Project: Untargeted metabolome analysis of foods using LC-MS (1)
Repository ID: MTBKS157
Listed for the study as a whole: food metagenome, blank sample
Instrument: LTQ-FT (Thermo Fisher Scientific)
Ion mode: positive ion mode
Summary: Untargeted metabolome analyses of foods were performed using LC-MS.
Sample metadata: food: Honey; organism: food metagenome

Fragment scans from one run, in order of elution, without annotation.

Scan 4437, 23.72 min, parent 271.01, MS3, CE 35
Ion m/z: 101.0574; 123.0236; 127.0263; 145.0269; 147.0971; 152.9281; 162.9815; 178.9569; 181.0605; 190.9975; 193.0339; 195.0238; 198.8558; 205.2709; 208.8970; 211.0909; 222.9229; 225.1892; 235.1780; 241.0731; 252.9979
norm. int.: 48; 70; 305; 151; 58; 71; 99; 66; 132; 69; 260; 124; 62; 80; 51; 41; 55; 96; 323; 813; 999

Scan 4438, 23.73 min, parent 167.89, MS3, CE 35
Ion m/z: 109.9357; 126.0066; 127.0731; 137.9427; 140.1397; 150.0390
norm. int.: 999; 845; 170; 352; 93; 355

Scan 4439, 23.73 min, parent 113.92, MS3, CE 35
Ion m/z: 95.9532
norm. int.: 999

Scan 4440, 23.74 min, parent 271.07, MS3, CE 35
Ion m/z: 94.9382; 98.7920; 121.1274; 126.7832; 135.1983; 145.1566; 147.0913; 152.9445; 165.1381; 167.1427; 174.7985; 181.0159; 192.9202; 194.9525; 196.1771; 196.9799; 198.7908; 207.2254; 217.0147; 223.1986; 225.0327; 226.2219; 234.8718; 235.8549; 240.9831; 243.0518; 253.1851
norm. int.: 109; 45; 94; 53; 127; 138; 119; 122; 158; 154; 57; 71; 42; 157; 42; 101; 45; 62; 107; 137; 927; 74; 69; 61; 457; 78; 999

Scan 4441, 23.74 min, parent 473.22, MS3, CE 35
Ion m/z: 292.1593; 293.1962; 310.2216; 311.2123; 407.0948; 437.1693; 455.2875
norm. int.: 91; 143; 379; 999; 188; 85; 331

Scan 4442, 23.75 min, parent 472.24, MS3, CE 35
Ion m/z: 266.1541; 292.2637; 294.0393; 309.8574; 406.1501; 436.3571; 454.2841
norm. int.: 309; 369; 281; 358; 171; 878; 999

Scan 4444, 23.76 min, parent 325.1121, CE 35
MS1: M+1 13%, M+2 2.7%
Ion m/z: 144.8703; 162.8449; 216.9367; 253.0488; 258.8658; 268.1822; 269.1848; 270.9973; 288.3029; 288.9039; 306.9066
norm. int.: 66; 128; 42; 92; 168; 48; 47; 264; 188; 999; 147

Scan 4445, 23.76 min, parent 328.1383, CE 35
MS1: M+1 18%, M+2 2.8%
Ion m/z: 310.1339
norm. int.: 999

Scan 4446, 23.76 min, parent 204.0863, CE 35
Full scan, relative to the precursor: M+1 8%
Ion m/z: 95.9211; 113.9109; 125.9385; 137.9135; 143.9474; 150.0103; 156.0377; 167.9787; 185.9912
norm. int.: 129; 527; 250; 253; 121; 97; 165; 999; 383

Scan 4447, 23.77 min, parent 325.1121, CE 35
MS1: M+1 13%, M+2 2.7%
Ion m/z: 162.9147; 163.8996; 254.0415; 259.8312; 269.3196; 271.9101; 290.0090; 308.1078
norm. int.: 65; 79; 95; 199; 48; 277; 999; 325

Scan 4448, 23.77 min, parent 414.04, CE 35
Ion m/z: 293.9832; 324.0116; 396.0280
norm. int.: 162; 999; 135

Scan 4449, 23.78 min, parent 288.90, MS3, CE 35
Ion m/z: 127.0523; 143.1032; 145.1453; 152.9056; 155.1292; 162.8558; 164.9773; 166.7551; 171.1876; 174.8650; 185.1591; 194.9883; 198.9133; 203.0453; 211.0917; 222.8783; 229.1608; 235.1913; 241.2778; 250.8659; 253.0841; 261.3098; 271.1106
norm. int.: 170; 126; 64; 41; 68; 112; 93; 70; 77; 57; 41; 47; 101; 125; 129; 161; 112; 41; 69; 85; 999; 50; 826
